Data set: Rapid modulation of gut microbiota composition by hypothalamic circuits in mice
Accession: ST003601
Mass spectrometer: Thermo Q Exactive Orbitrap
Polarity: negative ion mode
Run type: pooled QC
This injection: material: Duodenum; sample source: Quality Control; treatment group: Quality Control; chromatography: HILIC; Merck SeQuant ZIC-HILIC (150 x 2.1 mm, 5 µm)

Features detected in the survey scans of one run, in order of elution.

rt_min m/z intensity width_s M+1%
25.03 91.0194 8.5e4 51 -
25.08 113.0563 3.8e4 26 -
25.14 182.9971 1.4e5 45 -
25.14 189.8659 1.3e5 51 -
25.14 182.9972 1.3e5 84 -
25.14 235.9263 4.9e4 290 -
25.14 173.9664 4.0e4 35 -
25.14 123.0627 3.7e4 13 -
25.14 366.9847 3.5e4 55 -
25.14 282.8407 3.0e4 23 -
25.14 224.0414 2.8e4 32 -
25.14 401.2905 2.7e4 26 -
25.19 207.9191 2.5e5 222 -
25.19 209.9495 1.7e5 154 -
25.19 91.0214 6.9e4 45 -
25.19 265.8506 4.4e4 71 -
25.19 154.9971 2.8e4 32 -
25.24 91.0281 3.6e5 29 -
25.24 467.3013 5.9e4 295 -
25.24 192.8563 4.4e4 135 -
25.24 305.8760 4.0e4 19 -
25.24 245.9021 3.4e4 45 -
25.30 182.9826 1.3e5 39 -
25.30 255.9217 4.9e4 45 -
25.30 159.9663 4.5e4 103 -
25.30 666.1631 3.1e4 71 -
25.35 270.9348 3.5e4 68 -
25.40 240.9023 1.0e5 177 -
25.40 138.8613 4.1e4 32 -
25.40 316.8748 3.5e4 19 -
25.40 181.0378 3.2e4 45 -
25.46 182.8975 6.4e4 68 -
25.46 213.9172 5.9e4 116 -
25.46 82.9466 5.4e4 248 -
25.46 125.8739 4.3e4 58 -
25.46 188.8586 4.1e4 238 -
25.46 139.0049 3.9e4 19 -
25.51 161.8768 7.1e5 251 -
25.51 225.9269 9.8e4 87 -
25.51 187.8531 9.8e4 112 -
25.51 214.8915 7.1e4 164 -
25.57 68.9958 4.6e5 42 -
25.57 122.8955 3.2e5 173 -
25.57 168.8880 2.7e5 215 -
25.57 224.9091 1.4e5 161 -
25.57 146.9840 1.3e5 96 -
25.57 172.8311 9.0e4 77 -
25.57 137.0255 8.3e4 55 -
25.57 137.0467 4.2e4 87 -
25.57 98.0255 3.1e4 68 -
25.62 178.9213 5.5e4 186 -
25.62 310.9317 4.9e4 58 -
25.62 299.9311 4.7e4 32 -
25.62 243.0623 3.1e4 35 -
25.67 170.8342 1.8e5 119 -
25.67 90.9931 1.1e5 19 -
25.67 417.8725 3.3e4 29 -
25.67 217.9921 3.3e4 19 -
25.67 232.9318 3.2e4 26 -
25.73 132.8691 5.8e5 633 -
25.73 312.0949 4.2e5 996 -
25.73 186.8984 4.1e5 209 -
25.73 187.8689 6.9e4 96 -
25.73 197.0674 5.8e4 93 -
25.73 199.8503 5.2e4 93 -
25.73 256.8217 4.5e4 32 -
25.73 174.8296 4.1e4 71 -
25.73 84.9437 3.9e4 26 -
25.73 162.0572 3.1e4 39 -
25.78 212.8853 4.4e5 199 -
25.78 211.9143 1.0e5 222 -
25.78 210.8678 6.9e4 106 -
25.78 94.9726 5.7e4 154 -
25.78 88.0045 5.1e4 29 -
25.78 226.0653 4.1e4 71 -
25.78 115.0161 3.7e4 19 -
25.78 258.8190 3.0e4 26 -
25.84 168.8372 1.2e5 93 -
25.84 239.9039 1.0e5 112 -
25.84 195.8559 9.5e4 68 -
25.84 91.9909 8.2e4 58 -
25.84 159.9874 4.9e4 32 -
26.00 124.8923 1.0e5 100 -
26.00 242.8995 3.0e4 26 -
26.05 91.0153 1.2e5 77 -
26.05 195.9065 6.0e4 180 -
26.05 194.0830 4.9e4 38 -
26.05 780.5172 3.9e4 32 -
26.05 163.0411 3.6e4 68 -
26.05 192.0672 3.2e4 29 -
26.10 90.9813 3.6e5 32 -
26.10 197.8528 1.0e5 113 -
26.10 142.9973 3.8e4 19 -
26.10 164.9581 2.7e4 32 -
26.16 201.1249 3.3e4 19 -
26.16 243.0096 3.2e4 42 -
26.21 141.8691 4.6e5 257 -
26.21 182.9977 1.7e5 93 -
26.21 188.8955 1.6e5 164 -
26.21 163.8739 1.3e5 193 -
26.21 191.8632 5.4e4 125 -
26.21 235.9263 4.2e4 26 -
26.21 143.0361 3.9e4 55 -
26.26 68.9958 5.2e5 19 -
26.26 90.9813 3.5e5 16 -
26.26 157.0128 3.2e5 354 -
26.26 166.8340 2.2e5 269 -
26.26 182.9828 1.9e5 55 -
26.26 213.8840 1.8e5 173 -
26.26 135.9220 1.0e5 74 -
26.26 146.0293 5.6e4 109 -
26.26 214.9540 5.2e4 183 -
26.26 163.9092 3.9e4 29 -
26.26 152.9971 3.5e4 26 -
26.26 184.9030 2.6e4 29 -
26.32 130.9935 4.5e4 42 -
26.32 169.0629 3.2e4 32 -
26.37 150.9989 1.0e5 90 -
26.42 153.9011 3.8e4 71 -
26.48 146.9610 8.8e4 119 -
26.48 90.9844 5.7e4 29 -
26.48 295.2279 5.1e4 186 -
26.48 156.0676 4.1e4 90 -
26.53 91.0273 3.6e5 29 -
26.53 182.9808 1.8e5 71 -
26.53 90.9975 1.7e5 22 -
26.53 187.8533 1.1e5 128 -
26.53 147.0310 4.2e4 103 -
26.53 187.1095 4.1e4 148 -
26.53 135.0518 3.7e4 26 -
26.53 185.0575 3.5e4 42 -
26.53 269.0877 3.1e4 58 -
26.58 188.8622 4.0e5 241 -
26.58 91.0178 7.9e4 19 -
26.58 96.9610 6.0e4 71 -
26.58 183.0047 6.0e4 74 -
26.58 205.8402 4.3e4 58 -
26.58 316.9106 4.0e4 45 -
26.58 144.0465 3.7e4 29 -
26.64 90.9880 5.5e4 64 -
26.64 219.0150 4.0e4 77 -
26.64 191.9298 3.7e4 80 -
26.64 175.9819 3.1e4 38 -
26.69 181.9481 7.4e4 157 -
26.69 183.0007 6.7e4 19 -
26.74 215.8811 2.0e5 231 -
26.74 146.9624 6.9e4 13 -
26.74 189.8706 4.9e4 96 -
26.80 315.8334 1.4e5 64 -
26.80 172.9587 1.0e5 141 -
26.80 313.0983 7.8e4 45 -
26.80 299.9190 5.6e4 22 -
26.80 173.0576 4.2e4 48 -
26.80 226.0654 3.8e4 77 -
26.80 162.8951 3.7e4 64 -
26.80 143.0724 3.7e4 22 -
26.80 142.9973 3.5e4 26 -
26.80 154.9982 3.3e4 29 -
26.80 186.8929 3.0e4 26 -
26.80 186.8940 2.8e4 29 -
26.85 190.8595 2.0e5 254 -
26.85 317.8304 1.0e5 74 -
26.85 237.9505 5.8e4 138 -
26.85 238.9320 4.9e4 109 -
26.90 91.0282 3.2e5 16 -
26.90 91.0190 8.0e4 80 -
26.90 265.8770 4.6e4 177 -
26.90 153.0316 4.6e4 16 -
26.90 162.0571 4.0e4 87 -
26.96 189.8660 1.3e5 58 -
26.96 146.9731 9.1e4 308 -
26.96 130.0885 5.0e4 51 -
26.96 144.9786 3.0e4 32 -
27.01 68.9958 6.3e5 26 -
27.01 158.8477 4.7e5 279 -
27.01 235.9539 4.0e5 205 -
27.01 126.8822 9.6e4 157 -
27.01 170.8850 9.0e4 199 -
27.01 327.2331 4.3e4 67 -
27.01 118.0242 3.8e4 29 -
27.06 170.8717 1.7e5 279 -
27.06 240.9110 1.1e5 83 -
27.06 423.2750 6.4e4 51 -
27.06 248.8870 5.8e4 35 -
27.06 90.9855 4.8e4 64 -
27.06 282.8411 4.6e4 61 -
27.06 157.8729 3.6e4 19 -
27.12 143.8662 3.0e5 250 -
27.12 157.9773 1.8e5 199 -
27.12 61.9863 9.7e4 64 -
27.12 187.8733 8.7e4 112 -
27.12 182.8975 8.0e4 58 -
27.12 229.0096 7.3e4 22 -
27.12 217.8780 6.3e4 180 -
27.12 272.9116 4.8e4 64 -
27.12 154.9294 4.8e4 176 -
27.12 153.9011 4.6e4 125 -
27.12 130.9935 4.3e4 100 -
27.12 117.0571 3.9e4 135 -
27.12 192.0673 3.5e4 90 -
